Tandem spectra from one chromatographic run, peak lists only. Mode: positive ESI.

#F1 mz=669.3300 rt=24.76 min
181.025		31
189.030		5
227.046		5
245.093		11
283.108		15
313.119		38
369.181		100
557.205		46
613.267		56
669.330		19

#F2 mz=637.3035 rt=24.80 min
337.023		7
393.085		18
469.116		4
525.179		38
581.241		100
637.301		19

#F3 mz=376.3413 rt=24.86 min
83.100		19
95.051		8
111.118		8
113.079		44
131.115		100
293.355		5
358.416		19
359.387		6

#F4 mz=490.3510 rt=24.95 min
347.285		20
434.377		6
473.472		100

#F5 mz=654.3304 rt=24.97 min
369.264		5
476.727		4
501.388		7
542.602		17
570.483		4
591.750		4
595.647		6
596.658		8
597.480		5
598.401		9
609.688		7
636.712		20
637.500		100

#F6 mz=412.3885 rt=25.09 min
155.178		6
231.253		6
255.295		8
269.317		13
287.337		11
291.309		10
309.362		11
339.421		7
353.207		20
355.397		11
357.203		39
367.315		51
368.442		6
377.413		8
381.448		6
385.278		10
395.454		100
396.407		11

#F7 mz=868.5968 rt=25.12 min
227.266		100
227.932		13
431.442		6
851.046		8
851.862		65

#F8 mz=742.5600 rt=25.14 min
133.086		19
134.089		5
283.263		8
309.278		88
310.281		100
311.285		58

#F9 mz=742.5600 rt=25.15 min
725.033		10
725.803		100

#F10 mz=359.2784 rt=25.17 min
135.115		23
149.174		10
158.207		22
177.091		12
191.224		10
219.228		10
233.265		24
247.194		36
271.326		7
275.239		10
299.264		14
301.369		14
303.247		24
313.388		11
314.287		12
315.385		8
341.371		100
342.385		15

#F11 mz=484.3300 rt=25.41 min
342.413		9
421.448		4
464.451		6
465.496		20
466.479		100
467.421		7

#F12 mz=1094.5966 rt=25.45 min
341.328		9
493.446		38
625.584		41
777.617		100
909.772		59

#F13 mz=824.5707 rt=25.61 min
171.194		40
199.185		5
431.396		8
475.555		6
487.487		10
531.639		6
765.826		4
807.015		17
807.823		100

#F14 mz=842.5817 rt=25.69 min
235.185		18
279.293		8
310.093		97
323.253		4
441.500		31
485.501		7
517.527		4
560.709		16
561.647		9
657.839		100
782.959		8
783.903		6
824.411		7
825.238		28
825.870		63

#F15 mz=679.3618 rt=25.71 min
184.146		100
185.204		8
567.658		8
621.574		10
647.674		5
660.718		5
661.732		22
662.833		11

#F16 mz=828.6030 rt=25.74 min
171.156		23
227.245		100
227.948		15
359.407		6
475.560		8
643.815		6
741.799		13
810.748		8
811.796		21

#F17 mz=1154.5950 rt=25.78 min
372.216		32
789.754		31
868.133		87
875.783		29
876.984		100
898.730		41
941.034		31
980.834		27
1008.593		25
1021.131		56
1026.259		27
1055.249		33
1066.735		35
1067.882		82
1094.838		34
1119.038		36
1137.037		84
1137.947		82

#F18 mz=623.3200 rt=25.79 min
433.152		1
434.157		2
565.246		2
566.250		19
567.253		12
623.315		100

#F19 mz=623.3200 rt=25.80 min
565.578		14
566.527		100
567.505		23

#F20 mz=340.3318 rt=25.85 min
109.085		75
123.083		32
222.759		29
237.266		25
249.298		53
254.725		34
256.292		29
268.338		63
269.104		26
270.254		28
278.257		72
283.094		40
284.333		100
296.366		80
299.703		46
325.135		46

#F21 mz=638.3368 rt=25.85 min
100.112		18
184.073		14
393.084		8
394.090		7
525.177		9
526.182		34
581.240		13
582.244		100

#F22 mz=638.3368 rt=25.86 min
539.607		6
581.502		17
582.441		100
620.734		8

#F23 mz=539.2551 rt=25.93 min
107.049		43
131.085		11
159.080		100
175.015		23
231.077		12
283.263		23
284.266		10

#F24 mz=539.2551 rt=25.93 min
131.128		4
159.175		40
175.092		10
231.241		23
253.190		12
483.425		100
520.673		4
521.636		45
522.546		40

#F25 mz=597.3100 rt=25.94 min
309.367		32
340.343		49
341.291		38
499.525		14
509.149		19
534.718		16
536.693		23
537.630		33
539.584		32
540.445		62
541.458		62
551.551		16
564.932		19
565.702		15
578.659		72
579.637		100
580.535		43
581.492		18

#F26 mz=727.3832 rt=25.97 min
90.108		4
95.085		5
146.981		22
184.072		6
222.118		4
309.276		6
310.283		6
315.659		4
369.181		23
433.243		4
492.769		4
543.400		74
544.405		27
557.208		9
613.268		77
667.399		9
669.331		100

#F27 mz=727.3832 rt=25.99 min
628.756		4
667.678		18
668.833		15
669.566		100
709.650		4

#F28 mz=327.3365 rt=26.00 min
111.105		10
117.042		6
133.158		10
147.074		5
173.192		6
201.216		8
251.116		42
256.305		5
257.299		10
267.306		100
269.304		11
271.335		34
274.073		5
307.802		8
310.384		46

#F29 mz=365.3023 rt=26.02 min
97.069		96
149.179		20
155.094		21
165.217		40
181.209		15
221.158		28
223.256		14
243.274		25
265.321		30
266.117		18
267.319		26
329.401		100

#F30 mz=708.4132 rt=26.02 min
98.096		6
170.163		10
184.073		100
185.077		26
186.077		9
311.294		14
551.332		6
621.309		30

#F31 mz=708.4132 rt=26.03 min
170.202		11
184.176		49
185.189		12
311.364		27
451.456		12
452.444		13
609.487		12
621.507		100
623.554		18
645.723		11
647.680		15
648.737		34
650.830		11
663.713		44
689.963		39
690.838		57
691.774		26
700.056		16

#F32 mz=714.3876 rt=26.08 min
301.156		4
369.182		43
557.206		20
613.268		100
669.330		74

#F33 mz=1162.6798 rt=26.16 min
106.917		15
117.007		12
126.876		11
140.966		11
199.169		100
200.172		28
227.200		70
228.203		39
258.946		11
263.247		13
264.327		11
303.059		17
348.151		11
483.339		11
904.310		11
983.565		12
1036.740		13
1070.392		12

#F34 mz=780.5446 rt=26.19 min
199.231		5
487.503		11
721.763		15
762.580		10
763.738		100

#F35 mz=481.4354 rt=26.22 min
123.072		19
239.216		19
365.415		23
367.744		16
379.396		24
382.752		17
393.382		52
405.468		19
418.441		19
421.461		100
422.426		29
423.515		65
424.522		21
425.512		64
448.721		24
449.456		69
464.537		97
472.764		28

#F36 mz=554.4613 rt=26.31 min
97.101		9
111.117		5
117.091		7
133.086		100
177.111		19
311.293		24

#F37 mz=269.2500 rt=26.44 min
185.197		6
213.223		8
227.275		7
233.296		30
234.222		6
251.288		100
252.299		7

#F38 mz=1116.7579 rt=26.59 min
228.061		8
255.308		6
271.302		12
287.293		11
331.399		5
359.389		14
437.456		8
503.568		5
525.623		5
531.354		6
547.670		7
557.590		5
661.724		6
782.829		10
873.896		5
917.795		5
1098.952		14
1100.109		100

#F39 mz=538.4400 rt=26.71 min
281.195		5
283.294		8
314.331		7
379.423		6
426.499		100
427.399		5
478.358		5
491.676		63
505.276		30
520.743		58
521.443		89

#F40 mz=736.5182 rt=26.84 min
171.163		47
171.795		4
718.087		5
719.638		100

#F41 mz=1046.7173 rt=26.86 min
961.817		6
1028.900		7
1030.034		100

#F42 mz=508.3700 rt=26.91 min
104.084		14
181.133		27
240.152		38
307.321		13
367.440		22
396.479		10
421.485		9
445.521		35
447.282		8
448.492		13
449.525		8
450.494		10
463.525		22
472.427		10
476.550		8
489.689		15
490.518		100
491.524		39

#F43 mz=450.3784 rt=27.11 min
394.334		7
405.457		14
414.406		6
432.462		60
433.515		100

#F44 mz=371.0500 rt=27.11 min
116.968		14
195.036		100
268.949		7
310.310		5
310.996		9
329.006		10
342.363		5
353.042		4
371.053		8

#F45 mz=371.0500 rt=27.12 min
195.128		29
217.209		19
286.800		5
295.127		16
296.303		5
311.312		17
327.269		5
329.145		100
330.058		8
355.269		13

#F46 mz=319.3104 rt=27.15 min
109.123		5
149.155		5
151.124		10
175.106		5
179.186		11
189.241		8
245.300		11
277.265		4
300.335		24
301.361		100
302.278		9

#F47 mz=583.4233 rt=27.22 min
393.465		9
501.687		10
507.586		8
519.578		16
520.548		22
522.711		12
523.470		28
525.629		17
526.448		19
527.387		31
537.607		53
538.616		19
547.655		9
551.696		12
556.727		8
564.618		27
565.646		100
566.552		38

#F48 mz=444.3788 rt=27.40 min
205.196		13
223.270		9
250.283		10
269.233		8
275.339		9
283.692		9
317.356		7
332.273		15
348.362		7
356.825		15
358.299		8
369.795		11
381.339		45
386.469		23
388.378		32
409.388		12
425.878		23
427.501		100

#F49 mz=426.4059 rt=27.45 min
366.390		8
370.417		16
381.449		15
408.472		100
409.467		56

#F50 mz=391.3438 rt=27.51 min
113.062		6
115.110		7
119.123		4
131.059		23
133.130		7
149.092		55
167.132		46
167.799		4
225.232		7
279.254		10
281.333		19
355.440		10
373.448		100

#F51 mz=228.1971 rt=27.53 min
115.128		16
129.173		22
133.105		12
147.172		11
165.216		4
193.931		100

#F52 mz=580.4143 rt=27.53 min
440.291		11
496.352		100
580.410		17

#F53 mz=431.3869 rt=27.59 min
131.112		4
173.218		29
191.210		7
244.148		100
244.908		11
413.503		7

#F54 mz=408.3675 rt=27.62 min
220.270		22
221.243		82
222.251		24
249.080		35
250.292		100
266.253		56
267.205		5
294.364		7
406.484		18

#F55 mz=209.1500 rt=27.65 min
81.089		11
111.148		6
125.166		9
131.085		5
133.071		5
147.171		9
149.180		32
167.175		8
173.198		100
174.022		7

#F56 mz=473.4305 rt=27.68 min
244.274		27
245.085		7
333.388		7
347.383		17
361.385		8
379.082		8
387.195		5
399.491		15
411.687		6
415.493		28
417.366		100
428.343		8
431.414		5
435.676		6
437.659		11
445.547		9
456.445		55
464.888		9

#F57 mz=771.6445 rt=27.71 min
487.459		17
509.963		16
547.607		14
630.670		30
655.724		27
657.339		18
659.768		25
673.425		18
693.017		24
711.799		14
712.819		25
713.689		42
721.817		14
736.013		30
736.794		20
739.747		36
753.765		91
754.673		100

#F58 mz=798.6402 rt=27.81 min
184.030		18
444.073		15
488.587		16
511.554		17
613.564		20
615.651		19
657.847		43
700.020		18
700.715		17
735.648		32
738.585		28
739.771		97
740.841		32
755.697		18
762.750		17
766.806		27
780.813		100
781.762		71

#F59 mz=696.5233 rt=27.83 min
171.170		48
227.252		100
228.142		6
678.789		4
679.669		13

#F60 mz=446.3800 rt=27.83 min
103.946		6
149.059		20
176.992		44
232.821		8
273.921		7
289.156		7
297.273		8
312.297		30
313.300		30
329.272		7
345.237		25
346.242		100
416.318		15
428.320		14

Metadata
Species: Homo sapiens
Instrument: LTQ Orbitrap Velos
Study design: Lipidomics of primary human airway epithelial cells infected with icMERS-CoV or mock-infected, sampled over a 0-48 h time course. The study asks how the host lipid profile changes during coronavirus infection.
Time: 36 h
Material: primary human airway epithelial cells
Treatment: icMERS-CoV infection
Method: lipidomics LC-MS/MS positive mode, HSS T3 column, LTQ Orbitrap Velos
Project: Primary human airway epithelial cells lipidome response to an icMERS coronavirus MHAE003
